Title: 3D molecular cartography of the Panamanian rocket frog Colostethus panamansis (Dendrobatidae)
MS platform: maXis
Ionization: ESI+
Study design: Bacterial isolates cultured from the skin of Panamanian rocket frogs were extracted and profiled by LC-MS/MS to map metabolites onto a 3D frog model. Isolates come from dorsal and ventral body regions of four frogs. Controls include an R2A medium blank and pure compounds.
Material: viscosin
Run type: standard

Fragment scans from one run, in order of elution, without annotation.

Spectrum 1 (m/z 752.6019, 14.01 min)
228.2014 / 11
227.2004 / 100

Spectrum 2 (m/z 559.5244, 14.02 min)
559.5161 / 100
515.1917 / 4
491.3419 / 3
439.8026 / 3
435.9632 / 3
412.4037 / 3
354.1687 / 2
335.0203 / 3
320.1443 / 3
252.1256 / 2
228.0381 / 3
226.0481 / 2
207.1159 / 2
190.9881 / 3
181.0688 / 2
133.9768 / 3
131.0038 / 2
117.9641 / 3

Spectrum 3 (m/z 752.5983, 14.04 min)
228.2046 / 12
227.2002 / 100
117.0894 / 2

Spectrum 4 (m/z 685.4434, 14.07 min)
685.4349 / 100
683.4366 / 1
682.5714 / 1
672.8571 / 1
654.4327 / 1
621.0199 / 1
618.5167 / 1
582.9098 / 1
553.3829 / 1
553.3364 / 1
537.3163 / 1
515.3621 / 1
496.2630 / 1
419.2798 / 1
413.0910 / 1
409.7590 / 1
360.2444 / 1
352.9080 / 1
346.0144 / 1
341.1704 / 1
309.3407 / 1
308.3345 / 1
214.9758 / 1
209.0116 / 1
133.0716 / 1

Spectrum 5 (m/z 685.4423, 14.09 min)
685.4376 / 100
671.4197 / 1
649.4598 / 1
585.8779 / 1
532.3835 / 1
503.2967 / 1
496.2697 / 1
207.0076 / 1

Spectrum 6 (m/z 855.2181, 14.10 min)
855.2059 / 100
853.5788 / 2
853.0934 / 3
852.5665 / 2
757.5115 / 2
431.1015 / 2
430.0961 / 3
429.0813 / 3
417.0400 / 2
373.0993 / 4
371.1016 / 2
361.0655 / 2
357.0696 / 7
356.0742 / 8
355.0678 / 7
342.0375 / 3
299.0644 / 5
298.0842 / 2
286.0002 / 2
285.0197 / 2
281.0540 / 2
266.9955 / 3
226.0404 / 3
225.0408 / 2
224.0588 / 2
223.0613 / 7
147.0012 / 2
111.0907 / 3

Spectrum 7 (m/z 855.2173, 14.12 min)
855.2110 / 100
853.5585 / 2
853.0786 / 2
852.5560 / 1
785.6654 / 1
432.0876 / 1
431.0739 / 1
429.0832 / 2
387.0054 / 2
373.0790 / 2
372.1064 / 2
371.0998 / 2
360.0283 / 2
359.0269 / 2
358.0716 / 1
357.0678 / 6
356.0678 / 5
355.0692 / 8
301.0617 / 2
300.0668 / 2
299.0657 / 3
283.0456 / 2
281.0626 / 1
267.0042 / 2
226.9496 / 2
226.0522 / 1
223.0650 / 3
131.0094 / 1

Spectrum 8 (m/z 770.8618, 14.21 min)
498.8994 / 3
430.9100 / 8
362.9271 / 20
294.9394 / 10
227.9555 / 3
226.9503 / 100
158.9631 / 16

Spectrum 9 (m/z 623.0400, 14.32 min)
623.0328 / 100
559.0177 / 5
558.0176 / 29
541.0120 / 7
540.0042 / 76
477.9889 / 30
475.9924 / 18
457.9799 / 9
455.9899 / 15
415.9673 / 9
413.9759 / 9
411.9911 / 3
393.9707 / 16
373.9602 / 4
371.9690 / 4
353.9557 / 4
352.9410 / 4
351.9558 / 4
331.9518 / 8
311.9429 / 4
309.9485 / 4
292.9197 / 3
287.9449 / 3
274.9347 / 4
268.9769 / 3
248.9159 / 3
227.1975 / 6
125.9914 / 5

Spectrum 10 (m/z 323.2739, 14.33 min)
323.2705 / 28
321.1263 / 9
301.7400 / 14
301.2397 / 32
300.7385 / 100
291.7428 / 9
278.7128 / 27
278.2108 / 16
276.8632 / 6
269.7089 / 10
269.2121 / 26
263.2102 / 6
262.7037 / 10
261.8890 / 6
260.2041 / 9
259.9179 / 6
249.1929 / 6
244.1217 / 7
221.0435 / 24
189.1212 / 6
173.0125 / 8
171.0134 / 9
135.9642 / 7
129.0667 / 6
128.9964 / 6
121.0877 / 6
112.0794 / 6
99.0226 / 6

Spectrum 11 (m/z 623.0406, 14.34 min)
559.0241 / 5
558.0176 / 35
541.0188 / 13
540.0084 / 100
478.9821 / 4
477.9905 / 42
475.9886 / 19
457.9797 / 8
455.9851 / 15
416.9527 / 5
415.9712 / 14
413.9724 / 16
395.9669 / 5
393.9694 / 17
352.9425 / 6
351.9604 / 10
349.9637 / 7
331.9547 / 14
329.9535 / 4
311.9445 / 6
309.9506 / 6
290.9254 / 5
289.9452 / 9
269.9357 / 6
248.9213 / 4
168.0037 / 4
125.9899 / 9

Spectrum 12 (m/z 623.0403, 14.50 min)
623.0317 / 100
559.0187 / 4
558.0159 / 35
541.0115 / 14
540.0056 / 86
478.9948 / 4
477.9881 / 36
475.9921 / 24
457.9807 / 9
455.9879 / 20
415.9728 / 14
414.9659 / 4
413.9757 / 11
395.9637 / 4
393.9715 / 21
391.9738 / 4
373.9577 / 4
353.9492 / 4
351.9613 / 6
331.9537 / 12
311.9467 / 4
292.9218 / 4
291.9359 / 5
290.9265 / 4
289.9433 / 6
287.9501 / 5
269.9341 / 5
125.9896 / 5

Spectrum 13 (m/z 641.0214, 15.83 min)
638.7711 / 31
603.0388 / 54
602.0364 / 100
598.0977 / 26
583.2885 / 33
560.8353 / 26
557.9120 / 34
548.6459 / 29
539.9998 / 32
530.5154 / 31
514.7213 / 33
510.0759 / 28
503.3229 / 35
495.0781 / 28
493.0825 / 32
461.2692 / 36
437.7788 / 31
411.1419 / 28
410.6774 / 27
401.1897 / 31
355.9124 / 27
338.9868 / 34
296.9860 / 29
263.0717 / 27
224.9874 / 28
223.0863 / 32
188.0042 / 30
161.0949 / 32

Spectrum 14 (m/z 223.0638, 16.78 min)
209.0116 / 55
208.0360 / 35
207.9692 / 30
207.0358 / 77
205.1152 / 24
204.9562 / 19
199.9655 / 23
190.9387 / 25
184.9506 / 29
182.9620 / 44
180.9519 / 24
172.9453 / 21
171.9309 / 23
166.9502 / 100
166.9044 / 23
158.9336 / 20
155.9739 / 22
152.9983 / 21
150.9511 / 29
130.9214 / 34
128.9276 / 21
120.9770 / 19

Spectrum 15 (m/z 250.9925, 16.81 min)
242.9974 / 7
231.9624 / 6
213.9516 / 22
212.9489 / 76
211.9204 / 8
210.9532 / 9
208.9194 / 9
205.9371 / 8
204.9365 / 28
203.9693 / 6
196.9212 / 6
195.9396 / 9
194.9392 / 100
193.9098 / 7
191.9525 / 7
189.1680 / 8
184.9595 / 15
179.0059 / 7
177.9238 / 10
176.9290 / 25
176.9018 / 8
166.9443 / 16
158.9276 / 6
148.9395 / 7
133.1031 / 9
132.9384 / 27
128.0621 / 5
116.9115 / 10

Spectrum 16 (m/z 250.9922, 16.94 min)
221.9095 / 7
217.9470 / 7
214.9551 / 7
213.9525 / 14
212.9796 / 9
212.9499 / 67
211.9628 / 9
208.9171 / 8
204.9372 / 40
203.9416 / 9
202.9634 / 9
202.9453 / 11
196.9444 / 6
195.9419 / 10
194.9364 / 100
184.9564 / 19
180.9237 / 15
178.9421 / 6
176.9244 / 22
168.9179 / 6
167.9115 / 7
166.9441 / 30
148.9431 / 9
148.9333 / 7
133.9544 / 6
132.9420 / 20
119.0804 / 6
114.9106 / 6

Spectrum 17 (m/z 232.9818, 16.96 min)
213.9480 / 8
212.9499 / 29
208.9130 / 6
205.9376 / 5
204.9312 / 13
203.9362 / 10
202.9602 / 9
201.9231 / 5
195.9357 / 7
195.9048 / 4
194.9379 / 43
186.9454 / 8
185.9232 / 8
184.9514 / 61
180.9227 / 20
176.9364 / 13
174.9421 / 4
168.9648 / 6
168.9290 / 6
167.9467 / 13
167.9096 / 5
166.9424 / 100
165.9216 / 4
158.9265 / 13
150.9492 / 7
148.9314 / 21
132.9347 / 28
130.9215 / 41

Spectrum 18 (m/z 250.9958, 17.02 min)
230.9450 / 6
230.9130 / 6
226.9124 / 6
220.9947 / 7
217.9586 / 9
213.9573 / 13
212.9516 / 93
209.9657 / 8
208.9131 / 13
204.9369 / 36
203.9387 / 8
202.9572 / 9
201.9417 / 6
195.9398 / 16
194.9398 / 100
190.9292 / 7
184.9475 / 13
182.1107 / 6
177.9302 / 7
176.9315 / 62
175.1236 / 7
175.0996 / 6
168.9207 / 18
166.9457 / 24
152.9287 / 6
134.1054 / 8
132.9381 / 31
129.9938 / 7

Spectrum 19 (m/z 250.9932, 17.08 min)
223.0028 / 7
220.9209 / 17
217.9608 / 9
214.9490 / 8
213.9539 / 17
212.9474 / 75
210.9556 / 9
208.9150 / 12
207.9743 / 10
206.9274 / 9
204.9394 / 58
203.9325 / 14
202.9645 / 13
195.9414 / 28
194.9391 / 100
192.9353 / 11
189.9648 / 11
184.9527 / 12
176.9299 / 63
174.9561 / 9
167.9148 / 18
166.9406 / 27
163.0226 / 7
158.9280 / 12
148.9528 / 11
148.9306 / 16
132.9387 / 27
123.0789 / 8

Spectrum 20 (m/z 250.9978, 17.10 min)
233.1689 / 7
232.9490 / 6
226.9409 / 7
217.9682 / 6
213.9537 / 13
212.9499 / 100
211.9315 / 12
210.9525 / 7
208.9736 / 6
204.9324 / 15
203.9378 / 6
197.1152 / 6
195.9377 / 16
194.9385 / 70
193.9248 / 7
192.9339 / 6
191.9451 / 6
186.9565 / 6
185.9287 / 8
184.9554 / 15
177.9247 / 8
176.9264 / 19
175.9384 / 6
173.1332 / 6
166.9415 / 19
159.9274 / 7
148.9336 / 16
132.9394 / 12

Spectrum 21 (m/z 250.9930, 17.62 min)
229.9314 / 5
214.9423 / 5
212.9485 / 59
209.9633 / 4
209.0189 / 4
208.9141 / 4
205.9083 / 4
205.0021 / 4
204.9367 / 11
203.9422 / 8
203.0639 / 5
200.8751 / 5
194.9393 / 100
192.0192 / 4
184.9596 / 6
180.9247 / 7
178.9225 / 5
177.9267 / 6
176.9276 / 22
174.9353 / 6
168.9402 / 4
167.9444 / 4
166.9448 / 14
162.9168 / 5
157.9025 / 5
132.9365 / 8
120.0365 / 4
101.0613 / 4

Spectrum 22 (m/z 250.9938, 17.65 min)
217.9548 / 13
212.9513 / 75
210.9567 / 8
208.9215 / 7
204.9368 / 26
203.9384 / 13
196.9697 / 6
195.9408 / 19
194.9386 / 100
193.9194 / 6
192.9467 / 10
184.9537 / 23
184.9229 / 11
178.9297 / 10
176.9845 / 6
176.9282 / 31
168.9589 / 6
168.9235 / 9
167.9102 / 11
166.9461 / 19
164.9515 / 8
158.9273 / 11
148.9313 / 8
147.9296 / 8
144.9549 / 6
121.0598 / 6
101.0615 / 7
97.9647 / 7

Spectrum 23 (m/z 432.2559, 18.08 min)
432.2499 / 100
420.9326 / 7
388.2011 / 9
387.1930 / 22
386.1665 / 8
380.8495 / 8
296.8922 / 7
290.9017 / 8
269.9664 / 7
267.1772 / 7
266.2155 / 7
259.0887 / 9
249.1550 / 26
221.1649 / 35
209.0334 / 7
190.1373 / 7
183.1283 / 17
182.1270 / 83
176.0213 / 8
175.9648 / 8
142.0055 / 7
140.9644 / 10
138.0768 / 13
137.0696 / 88
125.0703 / 17
122.0559 / 9
112.0845 / 7
107.0492 / 8

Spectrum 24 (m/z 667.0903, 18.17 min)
624.0333 / 4
623.0340 / 15
622.0282 / 100
558.0190 / 3
540.0022 / 11
477.9921 / 3

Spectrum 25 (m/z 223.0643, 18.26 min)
212.0142 / 10
210.1429 / 11
209.0091 / 29
208.0362 / 32
207.1370 / 11
207.0289 / 100
205.0091 / 18
192.9978 / 14
191.0027 / 52
187.9665 / 14
182.9630 / 13
177.9495 / 19
169.9578 / 11
166.0224 / 17
163.0735 / 21
159.9657 / 11
155.9766 / 13
150.0474 / 11
123.0736 / 12
119.0162 / 12

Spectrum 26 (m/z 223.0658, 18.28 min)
210.0080 / 19
209.0156 / 11
208.0231 / 12
208.0032 / 11
207.1305 / 10
207.0305 / 100
206.0267 / 14
195.0991 / 9
191.9949 / 15
190.9935 / 9
187.9654 / 9
187.0800 / 10
186.1258 / 10
183.0194 / 11
178.9604 / 17
177.9620 / 10
165.1284 / 20
161.0442 / 13
160.1115 / 9
159.9455 / 21
156.0991 / 14
150.0331 / 11
149.0965 / 14
141.9574 / 13
141.9351 / 14
136.0828 / 12
109.0675 / 9
97.0639 / 12

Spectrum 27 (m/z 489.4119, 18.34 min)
489.4110 / 53
472.1507 / 7
446.3484 / 10
445.3537 / 37
444.3503 / 100
426.3407 / 4
411.0060 / 5
389.2266 / 5
379.7835 / 5
374.0825 / 4
352.8446 / 5
329.0294 / 5
315.9830 / 5
295.0321 / 6
288.1681 / 4
273.0371 / 5
256.8684 / 5
255.2842 / 5
233.1028 / 5
211.8645 / 5
201.1305 / 5
200.1586 / 4
177.9440 / 4
171.0822 / 4
170.0326 / 5
161.0982 / 5
156.9889 / 5
153.0005 / 6

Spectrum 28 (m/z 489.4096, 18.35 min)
489.4136 / 37
448.1895 / 3
447.3558 / 4
446.3417 / 20
445.3537 / 34
444.8069 / 3
444.4130 / 3
444.3494 / 100
435.9536 / 4
426.3370 / 13
421.8959 / 4
400.9735 / 4
390.9142 / 5
370.2900 / 4
367.9814 / 4
317.2405 / 4
278.1832 / 4
270.0718 / 5
267.1466 / 4
249.1376 / 4
246.0642 / 4
198.0077 / 4
196.8805 / 5
165.0253 / 4
161.0614 / 5
155.0425 / 5
112.0723 / 4
109.0988 / 4

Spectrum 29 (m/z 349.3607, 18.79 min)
347.1717 / 9
347.1413 / 5
333.1964 / 5
306.3032 / 6
306.1343 / 6
305.3031 / 7
304.2953 / 23
291.1471 / 5
279.2844 / 29
278.2821 / 100
278.2457 / 9
263.1325 / 6
249.1092 / 5
219.0136 / 5
209.9475 / 6
199.0192 / 6
172.9889 / 6
166.0171 / 5
163.0716 / 6
135.0831 / 8
135.0451 / 5
112.0934 / 5

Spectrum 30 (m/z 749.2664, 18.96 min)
749.2605 / 100
747.3646 / 15
733.4348 / 7
714.4547 / 5
703.2612 / 5
702.3674 / 7
676.3758 / 6
664.0397 / 6
661.2761 / 7
659.2723 / 10
656.4282 / 5
594.2654 / 5
539.2465 / 6
530.6702 / 7
503.6803 / 5
467.3086 / 5
467.0263 / 5
344.9252 / 6
341.6933 / 6
323.2614 / 5
315.1227 / 5
305.1700 / 6
278.9828 / 5
225.0696 / 5
171.0288 / 7
120.0749 / 5
109.0719 / 7
109.0229 / 6

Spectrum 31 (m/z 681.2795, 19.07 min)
681.2717 / 100
679.4600 / 5
679.3876 / 4
667.0358 / 2
636.2701 / 2
635.2791 / 6
592.2795 / 6
591.2786 / 19
545.2774 / 5
543.3282 / 2
367.2069 / 5
365.2344 / 2
353.3618 / 2
352.2242 / 2
335.1719 / 2
319.2204 / 3
315.2065 / 2
303.0702 / 2
272.9917 / 2
269.1254 / 2
233.1205 / 2
221.1419 / 2
207.1371 / 2
173.0830 / 3
168.1062 / 2
165.0953 / 2
140.1104 / 2
103.9347 / 2

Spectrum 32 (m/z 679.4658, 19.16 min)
679.4614 / 100
677.4378 / 12
591.2772 / 7
568.6514 / 3
551.3370 / 3
537.3199 / 4
495.2671 / 3
485.2986 / 3
424.3243 / 3
413.2621 / 3
411.2684 / 3
380.1988 / 3
365.2386 / 3
351.1639 / 3
339.2378 / 3
337.2455 / 4
335.1879 / 2
333.9390 / 3
321.2344 / 3
319.2242 / 3
287.1472 / 3
282.2824 / 2
279.1753 / 3
241.1475 / 3
229.0568 / 4
189.0485 / 3
183.0612 / 3
98.1063 / 3

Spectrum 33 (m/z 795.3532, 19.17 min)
782.0972 / 27
780.4609 / 21
778.3740 / 18
774.4304 / 20
762.5871 / 17
760.5454 / 18
759.5599 / 59
757.5226 / 22
751.3521 / 22
749.3337 / 35
748.1226 / 19
706.3477 / 20
705.3505 / 100
655.2505 / 17
509.2574 / 51
451.1937 / 17
363.1942 / 31
353.1399 / 18
340.1949 / 18
287.1516 / 20
272.9881 / 18
270.9985 / 26
254.9565 / 33
252.9831 / 27
239.1183 / 23
225.0446 / 28
223.0626 / 18
187.9964 / 17

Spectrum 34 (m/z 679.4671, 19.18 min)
679.4571 / 100
677.4510 / 27
659.7602 / 4
635.2552 / 3
623.1600 / 4
608.4094 / 4
595.2723 / 4
591.2772 / 6
495.2746 / 11
464.1579 / 4
397.2125 / 4
392.3671 / 3
359.2332 / 4
340.1627 / 3
338.2451 / 4
319.1949 / 4
313.1234 / 7
304.1829 / 4
287.1521 / 3
229.0463 / 5
221.1371 / 6
212.9711 / 3
205.0459 / 4
176.0838 / 3
167.1202 / 4
117.0872 / 4
112.0692 / 4
108.0852 / 6

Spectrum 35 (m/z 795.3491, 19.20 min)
793.4263 / 33
759.5544 / 100
757.5308 / 35
749.3470 / 45
718.2261 / 35
705.3351 / 71
594.3461 / 35
507.2238 / 41
397.1619 / 47
388.2576 / 34
359.2134 / 39
332.0194 / 36
327.3762 / 34
303.1141 / 37
303.0677 / 38
291.1767 / 38
290.9901 / 34
285.0474 / 39
257.9815 / 35
256.9740 / 69
254.9554 / 62
238.9671 / 64
225.0395 / 43
197.1210 / 35
167.0752 / 35
151.1089 / 40
109.0756 / 52
103.1250 / 40

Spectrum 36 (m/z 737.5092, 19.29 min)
737.4987 / 100
735.6346 / 3
735.4825 / 28
705.4188 / 3
701.4741 / 3
694.4752 / 3
577.6481 / 3
544.3973 / 3
503.4169 / 3
485.1463 / 3
453.3601 / 3
449.1670 / 3
448.3437 / 3
425.2130 / 3
423.2079 / 3
381.2279 / 4
373.2340 / 3
362.7563 / 4
359.2196 / 4
350.0703 / 3
312.1100 / 4
307.0189 / 3
274.1478 / 4
253.0388 / 3
214.9815 / 3
179.9934 / 3
126.0416 / 4
125.0268 / 3

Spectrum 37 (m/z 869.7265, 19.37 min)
869.7210 / 100
867.5474 / 7
837.5836 / 6
836.5710 / 11
835.5740 / 17
831.5513 / 7
826.0974 / 7
822.5082 / 6
817.5569 / 7
667.3613 / 6
615.4981 / 7
613.4800 / 11
594.3330 / 11
593.5084 / 6
584.2914 / 12
583.2668 / 10
577.5270 / 6
552.4972 / 6
516.0321 / 7
425.0680 / 5
355.0629 / 9
328.9775 / 6
319.2267 / 18
312.9839 / 10
299.0603 / 8
233.1770 / 5
149.0775 / 7
109.1012 / 7

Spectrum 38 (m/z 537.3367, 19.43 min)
537.3390 / 100
535.3214 / 7
522.3192 / 6
517.3444 / 6
461.2626 / 7
310.3084 / 6
299.3097 / 12
299.0554 / 17
288.0555 / 6
287.0439 / 19
286.0502 / 20
285.0464 / 50
285.0060 / 14
284.0297 / 20
283.2790 / 9
283.2577 / 8
283.0311 / 56
282.2797 / 57
269.0284 / 12
268.0076 / 6
267.0355 / 59
254.2517 / 6
234.1089 / 6
232.1335 / 5
208.0291 / 6
149.0258 / 6
133.0372 / 6
118.0928 / 7

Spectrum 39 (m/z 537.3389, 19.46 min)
537.3370 / 100
535.4958 / 1
535.3859 / 1
417.2184 / 2
411.2818 / 2
355.0657 / 3
322.3051 / 2
311.2907 / 1
301.0366 / 2
300.3153 / 2
299.3118 / 3
296.1942 / 1
286.0487 / 4
285.0463 / 15
284.0296 / 5
283.2497 / 2
283.0327 / 19
282.2819 / 11
272.9935 / 2
269.0407 / 2
268.0382 / 3
267.0338 / 18
265.0047 / 2
229.1131 / 1
216.0759 / 2
215.0913 / 2
152.0952 / 1
125.1057 / 1

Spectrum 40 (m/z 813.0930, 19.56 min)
813.0823 / 12
810.6307 / 10
810.5881 / 15
795.5446 / 13
777.6019 / 10
775.6132 / 9
760.5707 / 19
759.5774 / 30
636.3207 / 8
633.8913 / 8
603.3953 / 9
545.3632 / 9
507.2469 / 9
424.3273 / 9
389.2578 / 10
349.2635 / 13
331.2173 / 11
292.2187 / 14
291.2129 / 18
287.1848 / 8
233.1751 / 42
215.1444 / 9
186.1238 / 23
176.1380 / 22
175.1290 / 58
157.1025 / 15
117.0885 / 100
115.0704 / 9

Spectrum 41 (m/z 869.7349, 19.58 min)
869.7288 / 100
867.6470 / 6
836.5936 / 4
835.5435 / 5
811.3807 / 4
669.3749 / 4
613.4863 / 11
593.5216 / 10
593.3429 / 5
592.4991 / 8
584.2853 / 7
583.2778 / 6
567.2393 / 4
554.0206 / 6
552.5008 / 8
551.5086 / 5
425.0852 / 5
355.0677 / 7
340.1425 / 4
330.9915 / 6
319.2182 / 20
312.9937 / 4
299.0625 / 8
279.2196 / 4
277.2160 / 5
233.1734 / 4
223.0579 / 6
131.1046 / 4

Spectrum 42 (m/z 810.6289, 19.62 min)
796.5423 / 10
778.4785 / 10
761.5458 / 14
760.5717 / 14
759.5683 / 42
619.3976 / 10
603.4037 / 9
507.2501 / 9
505.3377 / 12
465.3393 / 23
429.2798 / 15
407.2924 / 19
389.2483 / 16
349.2620 / 15
331.2111 / 9
291.2104 / 17
255.1530 / 11
237.1277 / 10
234.1808 / 12
233.1737 / 86
221.1818 / 11
186.1196 / 37
176.1348 / 15
175.1316 / 100
158.1181 / 11
157.1166 / 18
117.0906 / 71
115.0718 / 15

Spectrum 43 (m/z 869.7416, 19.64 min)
867.6736 / 15
836.5646 / 12
835.5601 / 19
831.5190 / 19
822.5556 / 12
613.4791 / 22
594.3393 / 20
593.5013 / 15
593.3224 / 12
592.4839 / 18
591.4890 / 24
583.2776 / 33
554.0038 / 100
551.5114 / 13
499.0793 / 15
481.3750 / 14
425.0782 / 22
397.2717 / 12
374.2213 / 13
320.2233 / 13
319.2235 / 27
300.0596 / 17
299.0560 / 19
279.2285 / 16
261.2285 / 15
223.0594 / 21
109.1032 / 16
108.0883 / 12

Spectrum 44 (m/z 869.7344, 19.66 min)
867.6996 / 14
835.5682 / 13
831.5759 / 17
647.1231 / 11
642.0594 / 14
617.5223 / 13
614.4946 / 14
613.4741 / 21
594.3205 / 18
593.3352 / 20
592.4999 / 17
591.5015 / 18
555.0066 / 39
554.0075 / 100
552.5145 / 12
355.0669 / 20
328.9740 / 11
319.2217 / 50
312.9880 / 14
285.0016 / 11
281.0516 / 15
279.2216 / 12
223.0639 / 17
155.0653 / 11
153.1231 / 11
147.0943 / 12
133.0803 / 12
113.0915 / 11

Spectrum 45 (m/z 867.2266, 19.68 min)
867.2233 / 18
865.4720 / 13
835.5558 / 12
815.5534 / 12
613.4714 / 24
594.3368 / 16
593.5142 / 16
593.3365 / 36
592.5034 / 46
591.4914 / 100
583.2809 / 12
574.4761 / 16
555.0059 / 20
554.0082 / 84
552.5060 / 31
551.5048 / 58
537.3298 / 18
319.2251 / 15
313.2692 / 22
312.9840 / 13
297.0808 / 16
279.2316 / 34
263.2440 / 13
261.2175 / 27
245.2217 / 13
223.0629 / 39
147.0996 / 15
103.0786 / 13

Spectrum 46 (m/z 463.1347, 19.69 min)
460.3788 / 6
301.0499 / 8
300.0608 / 19
299.0609 / 100
287.2397 / 6
285.0079 / 10
283.0173 / 6
282.0554 / 8
281.0521 / 49
267.0037 / 11
265.0205 / 13
230.9902 / 7
229.0262 / 6
228.0388 / 6
227.0226 / 19
226.0437 / 14
225.0426 / 96
224.0677 / 18
223.0614 / 27
217.0965 / 7
211.0286 / 15
210.0248 / 6
209.0288 / 14
208.0243 / 6
207.0263 / 11
190.9962 / 6
159.0780 / 6
149.0423 / 6

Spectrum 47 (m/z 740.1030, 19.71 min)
740.0997 / 100
738.5131 / 7
723.4483 / 6
711.9406 / 5
709.0280 / 6
703.3265 / 5
641.4318 / 5
607.3869 / 5
597.3021 / 5
579.2939 / 6
520.5801 / 5
321.2491 / 6
313.1815 / 5
298.1850 / 5
270.1230 / 5
242.1353 / 28
240.9630 / 6
200.0984 / 6
189.1254 / 5
185.0759 / 12
180.9796 / 8
170.0867 / 7
157.1178 / 10
155.0653 / 6
142.0536 / 5
131.0703 / 5
117.0874 / 8
111.0339 / 6

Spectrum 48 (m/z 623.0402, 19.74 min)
559.0197 / 4
558.0149 / 31
541.0164 / 15
540.0046 / 100
478.9753 / 5
477.9871 / 48
475.9926 / 25
457.9707 / 7
455.9877 / 17
415.9657 / 12
414.9689 / 4
413.9829 / 11
395.9661 / 4
393.9712 / 27
353.9586 / 5
351.9568 / 14
331.9482 / 11
292.9290 / 5
291.9413 / 7
290.9241 / 5
274.9321 / 5
269.9372 / 6
267.9392 / 7
245.9360 / 5
186.9591 / 5
125.9910 / 5

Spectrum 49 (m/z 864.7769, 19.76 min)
862.4073 / 15
667.3603 / 10
597.2910 / 9
594.3384 / 10
593.5105 / 10
593.3258 / 9
592.4906 / 38
591.4977 / 100
575.4914 / 10
573.4932 / 18
554.0079 / 13
552.5132 / 17
551.4979 / 55
549.4917 / 9
467.3649 / 23
313.2692 / 15
299.0627 / 9
279.2281 / 20
261.2152 / 32
239.2291 / 11
224.1609 / 9
223.0607 / 13
175.1533 / 10
167.1408 / 12
155.1427 / 9
153.1281 / 9
147.1135 / 9
121.1038 / 9

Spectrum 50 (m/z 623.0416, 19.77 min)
559.0277 / 4
558.0149 / 35
541.0029 / 7
540.0033 / 100
478.9880 / 5
477.9891 / 42
475.9931 / 22
455.9871 / 22
416.9568 / 6
415.9759 / 16
413.9743 / 11
395.9613 / 3
393.9683 / 20
373.9682 / 4
353.9543 / 7
351.9588 / 10
349.9646 / 4
333.9470 / 4
331.9569 / 13
329.9561 / 5
291.9352 / 5
290.9247 / 5
289.9402 / 7
287.9472 / 4
269.9343 / 4
267.9385 / 5
168.0017 / 4
125.9903 / 5

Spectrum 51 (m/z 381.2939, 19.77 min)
379.2732 / 14
337.3508 / 12
337.2327 / 21
336.2241 / 92
322.2159 / 18
293.1875 / 17
291.1641 / 100
279.1728 / 22
268.1176 / 10
265.1542 / 15
264.1406 / 10
253.1502 / 9
251.0549 / 9
250.1406 / 12
236.1233 / 15
234.1074 / 40
225.1527 / 17
208.0944 / 9
206.1166 / 17
198.0825 / 12
182.1188 / 13
180.0944 / 9
178.0852 / 11
166.0885 / 10
126.0867 / 31
112.0738 / 31
108.0836 / 10
105.0333 / 10
